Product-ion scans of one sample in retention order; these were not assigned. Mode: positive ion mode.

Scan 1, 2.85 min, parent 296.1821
[283.189,331],[237.106,344],[231.079,321],[209.103,275],[191.021,271],[177.109,744],[164.110,311],[138.081,241],[133.084,999],[89.061,721]

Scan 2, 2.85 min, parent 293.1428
[293.143,999],[277.181,124],[277.098,276],[276.064,135],[271.128,362],[269.038,106],[240.107,258],[235.125,109],[233.070,346],[211.132,115]

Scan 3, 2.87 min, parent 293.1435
[293.143,997],[291.114,337],[277.095,496],[271.130,349],[251.077,390],[233.073,999],[207.055,428],[189.040,673],[133.087,308],[89.058,252]

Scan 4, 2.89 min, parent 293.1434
[293.143,999],[273.098,193],[233.070,456],[189.043,230],[183.076,188],[167.063,169],[161.064,183],[109.103,208],[99.049,206],[85.054,203]

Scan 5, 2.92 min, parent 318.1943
[316.167,89],[265.171,122],[239.145,126],[221.135,132],[187.075,105],[177.112,565],[137.022,115],[134.088,85],[133.085,999],[89.061,800]

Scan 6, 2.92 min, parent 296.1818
[283.178,209],[265.162,296],[221.141,218],[211.073,160],[199.077,197],[177.111,639],[133.087,999],[124.082,153],[102.065,162],[89.058,606]

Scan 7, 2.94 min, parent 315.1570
[315.155,999],[277.099,228],[233.068,395],[189.040,137],[188.103,160],[177.115,207],[166.088,180],[149.063,353],[133.085,251],[89.059,161]

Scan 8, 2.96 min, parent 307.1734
[291.139,162],[265.150,256],[259.119,172],[217.101,225],[188.109,242],[177.114,364],[175.104,199],[139.052,240],[133.082,585],[89.058,999]

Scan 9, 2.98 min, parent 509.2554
[509.258,999],[507.240,15],[463.245,24],[393.215,17],[343.104,24],[268.157,16],[267.154,101],[265.141,16],[219.098,25],[181.048,115]

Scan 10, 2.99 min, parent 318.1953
[300.171,90],[283.174,162],[229.122,92],[199.123,120],[177.112,999],[134.089,104],[133.086,948],[111.087,97],[109.069,154],[89.059,922]

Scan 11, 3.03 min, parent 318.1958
[309.193,51],[283.171,122],[221.138,131],[178.115,75],[177.110,471],[155.097,45],[135.100,81],[134.089,103],[133.085,999],[89.059,596]

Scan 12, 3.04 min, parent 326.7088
[325.171,266],[309.114,448],[291.099,779],[221.135,262],[211.071,260],[185.077,204],[177.109,609],[133.086,999],[103.075,287],[89.059,668]

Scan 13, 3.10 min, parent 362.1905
[362.189,999],[283.173,107],[221.143,126],[195.120,82],[177.109,240],[175.093,133],[155.098,180],[134.087,111],[133.085,586],[89.059,509]

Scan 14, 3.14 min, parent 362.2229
[265.164,58],[221.138,191],[199.126,47],[178.113,58],[177.112,583],[163.071,65],[155.099,77],[133.086,999],[89.059,840],[87.046,59]

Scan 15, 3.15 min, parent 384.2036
[384.204,999],[382.218,64],[373.714,66],[327.204,40],[221.138,70],[199.127,54],[177.113,324],[133.087,300],[109.055,41],[89.060,172]

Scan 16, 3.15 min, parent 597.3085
[597.310,999],[387.171,30],[253.070,33],[251.125,30],[233.093,34],[205.089,34],[204.080,30],[177.038,29],[164.934,33],[97.067,36]

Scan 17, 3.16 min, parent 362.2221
[326.234,596],[308.221,120],[283.176,246],[243.152,115],[221.139,146],[177.111,520],[175.096,121],[164.102,172],[133.086,999],[89.060,765]

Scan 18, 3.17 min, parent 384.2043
[382.224,225],[326.223,269],[325.166,258],[265.164,208],[222.139,199],[221.137,386],[177.111,828],[133.087,930],[103.037,496],[89.060,999]

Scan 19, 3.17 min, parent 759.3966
[759.396,999],[756.461,42],[755.455,28],[738.423,25],[701.389,56],[451.215,26],[265.140,25],[177.106,29],[133.109,26],[121.076,24]

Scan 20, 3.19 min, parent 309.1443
[309.144,999],[307.149,40],[292.136,114],[291.134,652],[273.120,37]

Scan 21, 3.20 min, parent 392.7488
[391.206,201],[221.134,198],[195.120,167],[188.103,228],[177.112,771],[175.098,190],[155.099,162],[133.085,944],[131.071,272],[89.059,999]

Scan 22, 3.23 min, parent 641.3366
[641.337,999],[595.341,59],[581.306,55],[429.901,60],[403.267,75],[397.099,60],[351.176,84],[183.113,55],[117.074,54],[91.050,51]

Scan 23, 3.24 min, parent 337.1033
[337.104,999],[335.220,98],[335.182,380],[331.209,47],[279.126,53],[263.168,106],[255.124,46],[177.124,53],[145.091,72],[93.067,46]

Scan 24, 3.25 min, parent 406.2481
[265.170,71],[221.140,134],[178.117,63],[177.111,483],[175.098,71],[134.084,55],[133.086,999],[131.068,96],[102.067,72],[89.059,548]

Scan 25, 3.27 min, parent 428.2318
[428.228,368],[404.344,170],[301.092,197],[221.137,312],[199.126,280],[178.113,201],[177.110,704],[175.095,325],[133.086,999],[89.060,974]

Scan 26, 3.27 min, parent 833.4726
[833.464,999],[549.165,116],[451.241,90],[405.230,67],[247.184,108],[230.108,70],[201.125,91],[176.101,82],[95.052,69],[93.073,69]

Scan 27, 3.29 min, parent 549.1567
[549.163,590],[547.278,59],[437.244,56],[393.214,79],[338.107,153],[337.169,80],[337.106,999],[235.183,64],[233.080,69],[163.107,70]

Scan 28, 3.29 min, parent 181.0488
[171.064,447],[170.027,940],[159.965,564],[125.059,999]

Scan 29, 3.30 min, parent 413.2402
[411.238,454],[395.132,340],[387.092,287],[351.225,266],[307.181,291],[283.171,279],[233.080,999],[177.111,430],[157.088,323],[133.081,352]

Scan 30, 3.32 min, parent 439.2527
[437.255,251],[437.222,573],[393.225,224],[239.117,208],[219.127,246],[191.091,166],[177.113,999],[171.109,164],[133.086,976],[89.057,269]

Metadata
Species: Homo sapiens
Mass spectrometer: maXis
Preparation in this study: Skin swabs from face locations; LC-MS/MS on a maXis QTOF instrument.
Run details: time: day 1, 8 hours after first use; treatment: Colgate facial cleanser; material: facial skin swab
Title: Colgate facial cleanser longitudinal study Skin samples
